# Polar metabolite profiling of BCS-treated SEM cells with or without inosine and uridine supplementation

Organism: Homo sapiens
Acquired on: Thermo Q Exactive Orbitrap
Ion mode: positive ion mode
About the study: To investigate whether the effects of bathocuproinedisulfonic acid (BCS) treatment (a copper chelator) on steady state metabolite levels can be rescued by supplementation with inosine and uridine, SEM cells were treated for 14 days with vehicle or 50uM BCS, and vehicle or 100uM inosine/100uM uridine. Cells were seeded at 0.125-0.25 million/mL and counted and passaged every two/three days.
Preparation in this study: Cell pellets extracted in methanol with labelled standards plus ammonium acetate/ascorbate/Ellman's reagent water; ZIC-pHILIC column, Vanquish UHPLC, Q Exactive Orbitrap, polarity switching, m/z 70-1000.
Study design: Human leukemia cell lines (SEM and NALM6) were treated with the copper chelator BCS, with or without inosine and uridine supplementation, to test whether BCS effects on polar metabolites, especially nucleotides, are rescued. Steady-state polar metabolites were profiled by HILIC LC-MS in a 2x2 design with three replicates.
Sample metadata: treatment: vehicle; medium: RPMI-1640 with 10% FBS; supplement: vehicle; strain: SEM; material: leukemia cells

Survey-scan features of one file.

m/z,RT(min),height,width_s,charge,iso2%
179.064,4.06,1.4e5,33,-,-
775.602,4.06,1.1e5,13,-,-
72.050,4.06,9.8e4,22,-,-
511.138,4.06,9.4e4,11,-,-
294.154,4.08,2.3e5,80,-,-
171.103,4.08,1.2e5,13,-,-
217.070,4.10,1.9e5,43,-,-
152.107,4.10,9.0e4,11,-,-
256.263,4.10,7.2e4,8,-,-
695.424,4.10,5.9e4,7,-,-
255.043,4.14,8.3e5,5,-,-
184.006,4.14,1.6e5,26,-,-
315.174,4.14,1.1e5,51,-,-
148.097,4.14,8.6e4,41,-,-
395.994,4.14,6.9e4,14,-,-
176.147,4.14,5.7e4,8,-,-
141.138,4.17,4.0e5,15,-,-
433.330,4.17,1.4e5,6,-,-
362.972,4.17,1.0e5,11,-,-
370.331,4.17,7.9e4,18,-,-
305.268,4.17,7.0e4,23,-,-
183.076,4.17,5.9e4,10,-,-
416.013,4.19,5.8e5,7,-,-
201.087,4.19,4.7e5,24,-,-
71.939,4.19,2.0e5,7,-,-
814.973,4.19,1.9e5,29,-,-
353.324,4.19,1.4e5,18,-,-
103.751,4.19,9.2e4,57,-,-
188.092,4.19,8.7e4,9,-,-
201.160,4.19,7.9e4,7,-,-
87.399,4.19,7.5e4,17,-,-
128.034,4.19,7.5e4,15,-,-
290.123,4.19,7.3e4,20,-,-
419.111,4.19,6.8e4,11,-,-
413.968,4.21,8.0e5,70,-,-
205.071,4.21,2.4e5,26,-,-
150.128,4.21,2.0e5,108,-,-
90.218,4.21,1.3e5,72,-,-
724.526,4.21,9.6e4,11,-,-
187.060,4.21,7.8e4,10,-,-
418.008,4.23,5.1e5,59,-,-
413.773,4.23,4.0e5,5,-,-
144.102,4.23,3.6e5,17,-,-
230.248,4.23,2.0e5,26,-,-
418.999,4.23,1.2e5,8,-,-
235.081,4.23,1.1e5,21,-,-
830.905,4.23,8.9e4,9,-,-
351.009,4.23,8.8e4,21,-,-
163.148,4.23,7.8e4,13,-,-
163.133,4.23,7.7e4,13,-,-
93.021,4.23,7.6e4,6,-,-
775.638,4.23,6.9e4,11,-,-
84.508,4.25,1.2e5,31,-,-
86.098,4.25,1.0e5,11,-,-
294.115,4.25,9.8e4,33,-,-
286.097,4.25,7.4e4,11,-,-
237.163,4.25,5.3e4,15,-,-
71.939,4.27,2.0e5,6,-,-
461.208,4.27,1.1e5,21,-,-
815.633,4.27,1.1e5,11,-,-
160.097,4.27,8.3e4,10,-,-
333.300,4.27,8.0e4,11,-,-
90.330,4.27,5.9e4,8,-,-
414.240,4.29,2.9e5,13,-,-
132.096,4.29,1.7e5,14,-,-
270.315,4.29,1.6e5,37,-,-
139.075,4.29,8.8e4,8,-,-
117.102,4.29,6.4e4,8,-,-
88.021,4.29,6.1e4,15,-,-
392.119,4.31,1.1e5,38,-,-
254.107,4.31,8.8e4,15,-,-
139.112,4.31,8.4e4,10,-,-
280.162,4.33,1.4e5,21,-,-
155.081,4.33,1.3e5,33,-,-
665.463,4.33,1.2e5,34,-,-
121.069,4.33,8.8e4,23,-,-
395.970,4.33,8.7e4,22,-,-
621.438,4.33,8.4e4,18,-,-
474.010,4.33,8.3e4,22,-,-
433.329,4.33,7.2e4,15,-,-
199.116,4.33,5.6e4,13,-,-
99.055,4.33,5.3e4,13,-,-
813.973,4.35,6.7e5,71,-,-
206.102,4.35,1.1e5,24,-,-
269.210,4.35,7.0e4,7,-,-
277.199,4.35,5.6e4,8,-,-
430.000,4.37,3.1e5,36,-,-
449.969,4.37,1.2e5,9,-,-
142.062,4.37,1.0e5,10,-,-
297.134,4.37,8.5e4,14,-,-
267.084,4.37,7.9e4,28,-,-
153.091,4.37,5.8e4,10,-,-
221.113,4.38,2.1e5,5,-,-
214.071,4.38,1.3e5,114,-,-
132.143,4.38,1.2e5,20,-,-
752.513,4.38,8.2e4,8,-,-
308.097,4.40,7.3e4,8,-,-
83.060,4.42,5.6e5,49,-,-
144.065,4.42,2.2e5,25,-,-
809.586,4.42,1.4e5,60,-,-
85.028,4.42,1.3e5,16,-,-
694.420,4.42,1.1e5,10,-,-
215.139,4.42,1.1e5,16,-,-
459.974,4.42,8.8e4,13,-,-
142.086,4.42,7.4e4,9,-,-
254.211,4.42,7.3e4,14,-,-
103.039,4.44,1.9e5,18,-,-
163.133,4.44,5.7e4,16,-,-
139.163,4.44,5.3e4,9,-,-
124.087,4.46,6.2e5,13,-,-
115.086,4.46,1.2e5,18,-,-
133.079,4.46,8.5e4,16,-,-
142.050,4.48,3.0e5,21,-,-
810.055,4.48,1.9e5,21,-,-
810.038,4.48,1.5e5,11,-,-
209.092,4.48,1.2e5,36,-,-
393.286,4.48,1.2e5,18,-,-
76.076,4.48,8.8e4,9,-,-
290.240,4.48,8.2e4,7,-,-
192.065,4.48,7.3e4,7,-,-
413.774,4.50,5.1e5,10,-,-
149.064,4.50,1.3e5,20,-,-
72.044,4.50,1.1e5,25,-,-
697.452,4.50,9.3e4,10,-,-
368.264,4.50,9.0e4,9,-,-
124.087,4.52,9.8e5,16,-,-
414.236,4.52,5.5e5,7,-,-
350.985,4.52,2.1e5,61,-,-
144.175,4.52,2.1e5,24,-,-
716.434,4.52,1.3e5,17,-,-
368.315,4.52,1.1e5,15,-,-
414.786,4.52,9.2e4,13,-,-
719.576,4.52,8.4e4,11,-,-
283.038,4.52,7.8e4,9,-,-
362.972,4.52,7.2e4,15,-,-
103.999,4.52,5.2e4,8,-,-
413.960,4.54,4.4e5,57,-,-
337.031,4.54,1.4e5,11,-,-
395.994,4.54,1.2e5,28,-,-
130.162,4.54,9.2e4,5,-,-
181.159,4.56,5.5e4,14,-,-
414.224,4.58,5.6e5,11,-,-
103.500,4.58,3.9e5,86,-,-
203.074,4.58,2.5e5,17,-,-
763.489,4.58,9.1e4,14,-,-
337.329,4.58,8.0e4,17,-,-
72.050,4.58,7.3e4,7,-,-
414.042,4.60,5.8e5,68,-,-
544.033,4.60,3.0e5,55,-,-
158.190,4.60,2.5e5,40,-,-
845.437,4.60,1.2e5,33,-,-
818.929,4.60,8.8e4,13,-,-
284.125,4.60,8.3e4,11,-,-
254.211,4.60,7.7e4,9,-,-
184.097,4.60,7.4e4,5,-,-
173.132,4.60,7.4e4,9,-,-
266.088,4.61,2.2e5,15,-,-
413.918,4.61,1.6e5,14,-,-
71.939,4.61,1.5e5,9,-,-
650.394,4.61,1.5e5,17,-,-
310.310,4.61,1.1e5,30,-,-
124.039,4.61,1.1e5,59,-,-
370.331,4.61,9.4e4,8,-,-
741.479,4.61,9.3e4,8,-,-
256.263,4.61,8.7e4,23,-,-
413.776,4.63,5.6e5,15,-,-
396.979,4.63,5.4e5,37,-,-
380.963,4.63,4.0e5,54,-,-
221.113,4.63,3.7e5,7,-,-
415.972,4.63,2.1e5,53,-,-
91.054,4.63,1.7e5,23,-,-
415.978,4.63,1.5e5,8,-,-
648.379,4.63,1.5e5,14,-,-
530.071,4.63,1.3e5,13,-,-
150.104,4.63,1.2e5,9,-,-
694.420,4.63,9.1e4,7,-,-
436.933,4.63,8.3e4,8,-,-
290.240,4.63,8.2e4,8,-,-
606.872,4.63,7.9e4,9,-,-
276.071,4.63,6.8e4,7,-,-
254.107,4.63,6.6e4,11,-,-
113.071,4.63,5.6e4,13,-,-
90.108,4.65,3.8e5,67,-,-
414.066,4.65,1.8e5,8,-,-
90.218,4.65,1.3e5,25,-,-
133.107,4.65,7.1e4,9,-,-
444.033,4.65,6.1e4,7,-,-
193.090,4.67,3.1e5,28,-,-
413.952,4.67,2.8e5,14,-,-
173.128,4.67,2.3e5,25,-,-
694.921,4.67,1.7e5,3,-,-
415.230,4.67,1.3e5,14,-,-
90.219,4.67,9.0e4,15,-,-
413.786,4.69,3.6e5,25,-,-
123.100,4.69,9.5e4,15,-,-
681.482,4.69,9.1e4,15,-,-
118.082,4.71,3.1e5,8,-,-
672.407,4.71,1.7e5,18,-,-
692.404,4.71,1.3e5,15,-,-
123.055,4.71,1.0e5,6,-,-
606.369,4.71,9.5e4,17,-,-
115.075,4.71,9.0e4,29,-,-
608.384,4.71,7.9e4,10,-,-
780.456,4.71,6.7e4,8,-,-
90.330,4.71,6.6e4,17,-,-
379.971,4.73,5.1e5,62,-,-
604.354,4.73,1.4e5,23,-,-
72.050,4.73,6.6e4,16,-,-
71.939,4.75,1.6e5,6,-,-
584.356,4.75,1.2e5,18,-,-
120.093,4.75,8.9e4,22,-,-
176.118,4.75,8.9e4,10,-,-
350.156,4.75,7.8e4,29,-,-
118.090,4.77,4.0e5,15,-,-
415.096,4.77,3.8e5,10,-,-
132.106,4.77,2.4e5,32,-,-
178.159,4.77,1.8e5,55,-,-
398.976,4.77,1.8e5,7,-,-
180.146,4.77,1.3e5,24,-,-
215.139,4.77,7.3e4,10,-,-
87.093,4.77,6.4e4,7,-,-
535.091,4.79,5.3e5,13,1,-
275.076,4.79,2.5e5,10,-,-
431.093,4.79,1.9e5,15,-,-
174.076,4.79,1.3e5,92,-,-
815.633,4.79,1.2e5,69,-,-
230.066,4.79,1.1e5,23,-,-
168.065,4.79,1.0e5,15,-,-
564.358,4.79,1.0e5,20,-,-
158.081,4.79,9.8e4,13,-,-
120.044,4.79,8.0e4,9,-,-
162.076,4.81,9.6e5,12,-,-
869.942,4.81,1.8e5,29,-,-
133.099,4.81,1.8e5,41,-,-
221.092,4.81,1.5e5,15,-,-
301.048,4.81,1.4e5,15,-,-
200.164,4.81,1.4e5,75,-,-
420.149,4.81,1.3e5,8,-,-
258.080,4.81,1.2e5,10,-,-
260.076,4.81,1.2e5,40,-,-
560.327,4.81,1.2e5,7,-,-
116.070,4.81,1.2e5,5,-,-
228.098,4.81,1.1e5,7,-,-
154.050,4.81,1.1e5,14,-,-
188.092,4.81,1.1e5,9,-,-
142.086,4.81,1.0e5,14,-,-
74.087,4.81,1.0e5,14,-,-
123.080,4.81,1.0e5,30,-,-
261.060,4.81,8.6e4,9,-,-
219.097,4.83,3.3e5,65,-,-
91.107,4.83,2.9e5,21,-,-
281.139,4.83,1.4e5,35,-,-
834.599,4.83,1.4e5,52,-,-
534.401,4.83,1.3e5,9,-,-
194.085,4.83,1.3e5,20,-,-
394.170,4.83,1.2e5,10,-,-
189.087,4.83,1.2e5,17,-,-
179.064,4.83,1.2e5,24,-,-
163.112,4.83,1.1e5,31,-,-
84.508,4.83,1.1e5,8,-,-
492.985,4.83,1.1e5,61,-,-
493.980,4.83,8.1e4,9,-,-
560.045,4.84,4.1e5,10,-,-
289.072,4.84,2.6e5,22,-,-
139.113,4.84,1.9e5,12,-,-
131.081,4.84,1.8e5,38,-,-
138.122,4.84,1.6e5,25,-,-
108.044,4.84,1.5e5,54,-,-
388.253,4.84,1.4e5,37,-,-
283.038,4.84,1.3e5,24,-,-
347.097,4.84,1.2e5,33,-,-
433.330,4.84,1.2e5,18,-,-
162.112,4.84,1.0e5,47,-,-
287.087,4.84,9.4e4,17,-,-
770.565,4.84,9.2e4,13,-,-
86.117,4.84,8.7e4,20,-,-
213.087,4.84,8.0e4,15,-,-
186.095,4.84,7.4e4,8,-,-
118.077,4.84,7.1e4,15,-,-
231.097,4.86,2.8e5,24,-,-
118.121,4.86,1.9e5,14,-,-
132.143,4.86,1.3e5,11,-,-
567.063,4.86,1.3e5,13,-,-
818.929,4.86,1.2e5,15,-,-
72.050,4.86,1.0e5,21,-,-
322.295,4.86,1.0e5,70,-,-
305.268,4.86,1.0e5,62,-,-
267.083,4.86,9.7e4,17,-,-
133.079,4.86,9.4e4,9,-,-
112.039,4.86,9.3e4,9,-,-
71.939,4.88,2.4e5,24,-,-
198.185,4.88,1.9e5,82,-,-
533.388,4.88,9.9e4,87,-,-
180.175,4.88,8.5e4,12,-,-
216.086,4.90,2.7e5,24,-,-
118.053,4.90,2.6e5,16,-,-
214.180,4.90,2.5e5,68,-,-
112.050,4.90,1.9e5,15,-,-
394.352,4.90,1.9e5,62,-,-
200.176,4.90,1.8e5,16,-,-
256.175,4.90,1.7e5,90,-,-
172.141,4.90,1.4e5,70,-,-
392.118,4.90,1.3e5,24,-,-
432.279,4.90,1.2e5,41,-,-
506.256,4.90,1.1e5,13,-,-
136.039,4.90,1.1e5,72,-,-
380.984,4.90,9.3e4,7,-,-
445.176,4.90,7.0e4,9,-,-
127.061,4.92,9.3e5,18,-,-
123.092,4.92,5.2e5,17,-,-
414.034,4.92,5.0e5,29,-,-
367.005,4.92,2.2e5,57,-,-
206.066,4.92,1.5e5,20,-,-
337.031,4.92,1.5e5,28,-,-
90.547,4.92,1.4e5,47,-,-
216.196,4.92,1.1e5,63,-,-
269.211,4.92,9.8e4,58,-,-
158.045,4.92,9.5e4,18,-,-
469.436,4.92,7.0e4,9,-,-
255.043,4.94,4.0e5,6,-,-
351.010,4.94,2.8e5,45,-,-
164.092,4.94,2.3e5,22,-,-
101.071,4.94,1.7e5,24,-,-
344.227,4.94,1.6e5,97,-,-
166.107,4.94,1.5e5,17,-,-
665.464,4.94,1.3e5,87,-,-
81.045,4.94,1.2e5,126,-,-
203.062,4.94,1.2e5,62,-,-
172.067,4.94,1.2e5,24,-,-
175.148,4.94,1.2e5,63,-,-
178.086,4.94,9.8e4,21,-,-
381.170,4.94,9.7e4,43,-,-
276.071,4.94,9.6e4,13,-,-
192.138,4.96,2.2e5,55,-,-
147.092,4.96,1.2e5,43,-,-
766.533,4.96,9.2e4,16,-,-
754.569,4.96,8.0e4,18,-,-
157.071,4.98,2.7e5,22,-,-
91.054,4.98,1.7e5,50,-,-
577.413,4.98,1.6e5,47,-,-
477.950,4.98,1.5e5,12,-,-
350.326,4.98,1.3e5,80,-,-
152.062,4.98,1.3e5,21,-,-
328.109,4.98,1.2e5,50,-,-
718.537,4.98,1.1e5,14,-,-
236.149,4.98,1.1e5,21,-,-
134.031,4.98,1.1e5,17,-,-
85.028,4.98,1.0e5,57,-,-
217.118,4.98,7.5e4,16,-,-
111.055,4.98,6.8e4,10,-,-
280.162,5.00,1.4e5,52,-,-
190.071,5.00,1.3e5,31,-,-
502.243,5.00,1.3e5,54,-,-
147.080,5.00,1.3e5,78,-,-
150.112,5.00,1.1e5,89,-,-
353.324,5.00,1.1e5,72,-,-
242.175,5.00,1.1e5,14,-,-
546.030,5.00,1.1e5,8,-,-
218.139,5.00,1.1e5,24,-,-
203.055,5.00,1.0e5,44,-,-
798.632,5.00,1.0e5,14,-,-
790.557,5.00,8.5e4,14,-,-
91.040,5.00,8.5e4,12,-,-
774.597,5.02,2.2e5,60,-,-
144.081,5.02,1.9e5,23,-,-
151.058,5.02,1.8e5,17,-,-
158.076,5.02,1.7e5,23,-,-
157.078,5.02,1.2e5,18,-,-
371.315,5.02,1.1e5,83,-,-
720.587,5.02,1.1e5,60,-,-
174.112,5.02,9.0e4,24,-,-
340.347,5.02,7.9e4,8,-,-
795.607,5.02,7.6e4,14,-,-
239.149,5.04,7.7e5,170,-,-
137.045,5.04,5.8e5,21,-,-
140.044,5.04,5.7e5,20,-,-
403.304,5.04,3.4e5,62,1,-
146.060,5.04,2.8e5,25,-,-
796.618,5.04,2.5e5,51,-,-
118.065,5.04,2.0e5,28,-,-
420.319,5.04,1.4e5,29,-,-
84.508,5.04,1.4e5,5,-,-
151.056,5.04,1.3e5,17,-,-
537.192,5.04,1.2e5,67,-,-
775.638,5.04,1.2e5,51,-,-
232.154,5.04,1.2e5,15,-,-
621.439,5.04,1.2e5,38,-,-
289.091,5.04,1.1e5,21,-,-
247.088,5.04,1.1e5,48,-,-
312.126,5.04,1.1e5,17,-,-
368.315,5.04,1.1e5,30,-,-
308.279,5.04,1.0e5,8,-,-
707.540,5.04,9.3e4,52,-,-
152.047,5.04,8.9e4,7,-,-
224.076,5.04,8.7e4,30,-,-
106.048,5.04,7.8e4,15,-,-
343.187,5.04,7.4e4,14,-,-
170.117,5.06,2.8e5,32,-,-
155.075,5.06,2.4e5,20,-,-
119.085,5.06,2.0e5,38,-,-
